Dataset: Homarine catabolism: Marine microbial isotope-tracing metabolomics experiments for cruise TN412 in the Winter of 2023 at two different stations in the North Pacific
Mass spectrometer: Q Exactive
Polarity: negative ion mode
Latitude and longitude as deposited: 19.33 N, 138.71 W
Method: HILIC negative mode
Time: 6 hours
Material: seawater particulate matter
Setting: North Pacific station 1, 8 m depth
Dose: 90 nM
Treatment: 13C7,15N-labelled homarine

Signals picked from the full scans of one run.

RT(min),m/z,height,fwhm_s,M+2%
21.59,74.993,7.7e4,153,-
21.59,61.009,4.8e4,14,-
21.59,148.112,4.7e4,21,-
21.60,98.024,9.3e4,74,-
21.60,212.132,4.7e4,98,-
21.60,266.929,3.5e4,17,-
21.63,116.959,3.2e4,29,-
21.63,198.966,2.6e4,13,-
21.65,186.933,6.8e4,24,-
21.65,137.035,3.8e4,9,-
21.65,256.236,3.3e4,6,-
21.67,109.941,6.6e4,66,-
21.67,71.013,3.2e4,27,-
21.67,220.936,2.9e4,14,-
21.68,133.051,5.8e4,11,-
21.68,283.629,3.8e4,27,-
21.70,157.011,4.0e4,44,-
21.70,78.918,3.1e4,11,-
21.70,180.958,2.4e4,10,-
21.71,61.017,9.8e4,6,-
21.71,117.018,4.6e4,8,-
21.73,204.913,3.2e4,22,-
21.76,136.948,2.6e4,15,-
21.78,141.001,1.2e5,72,-
21.78,228.932,3.6e4,13,-
21.78,228.070,3.5e4,12,-
21.78,152.034,3.1e4,7,-
21.79,256.891,2.9e4,10,-
21.81,110.035,6.3e4,24,-
21.81,169.098,5.6e4,23,-
21.82,93.017,3.5e4,15,-
21.82,88.987,2.8e4,17,-
21.84,111.019,5.7e4,23,-
21.84,114.019,4.6e4,25,-
21.84,148.961,2.7e4,11,-
21.86,61.027,7.3e4,17,-
21.86,237.124,3.5e4,17,-
21.86,95.979,3.3e4,10,-
21.86,123.974,2.3e4,9,-
21.87,184.937,1.3e5,165,-
21.87,61.998,9.3e4,79,-
21.87,61.009,5.1e4,20,-
21.87,276.902,2.4e4,8,-
21.89,262.908,4.3e4,57,-
21.89,199.170,4.3e4,45,-
21.89,115.920,3.7e4,14,-
21.90,61.004,6.1e4,33,-
21.90,87.019,4.5e4,17,-
21.90,144.975,3.3e4,24,-
21.90,98.965,3.2e4,9,-
21.92,129.091,1.3e5,225,-
21.92,283.629,4.0e4,27,-
21.92,224.930,2.9e4,6,-
21.94,148.051,9.1e4,34,-
21.94,97.040,4.3e4,27,-
21.94,120.988,2.6e4,7,-
21.95,91.029,2.2e5,11,-
21.95,132.056,1.7e5,11,-
21.95,145.051,1.1e5,33,-
21.95,136.051,1.0e5,22,-
21.95,134.035,8.9e4,18,-
21.95,150.066,7.2e4,16,-
21.95,125.035,5.5e4,29,-
21.95,108.019,5.0e4,22,-
21.95,124.051,4.9e4,25,-
21.95,146.024,3.8e4,15,-
21.95,119.024,3.7e4,7,-
21.95,140.046,3.4e4,12,-
21.95,84.019,2.7e4,7,-
21.97,152.983,3.2e4,10,-
21.97,328.925,3.2e4,8,-
21.97,200.911,3.0e4,10,-
21.98,164.983,2.5e4,5,-
22.00,68.013,2.0e5,10,-
22.00,92.024,1.5e5,16,-
22.00,81.045,1.0e5,11,-
22.00,82.040,7.4e4,21,-
22.00,65.997,6.5e4,12,-
22.00,133.051,6.0e4,16,-
22.00,159.067,6.0e4,11,-
22.00,121.040,5.6e4,10,-
22.00,162.067,4.6e4,18,-
22.00,111.055,4.0e4,29,-
22.00,69.008,3.9e4,7,-
22.00,189.078,3.5e4,16,-
22.01,115.920,3.4e4,9,-
22.01,256.237,2.8e4,19,-
22.03,66.008,7.3e4,8,-
22.03,93.008,5.3e4,31,-
22.03,147.067,3.3e4,20,-
22.03,138.940,3.2e4,12,-
22.03,133.040,3.0e4,7,-
22.05,82.029,1.0e5,16,-
22.05,80.011,4.5e4,34,-
22.06,123.976,2.1e4,6,-
22.08,90.009,6.7e4,17,-
22.08,237.124,5.1e4,10,-
22.08,146.035,3.8e4,11,-
22.08,173.083,3.0e4,9,-
22.09,165.019,2.3e4,14,-
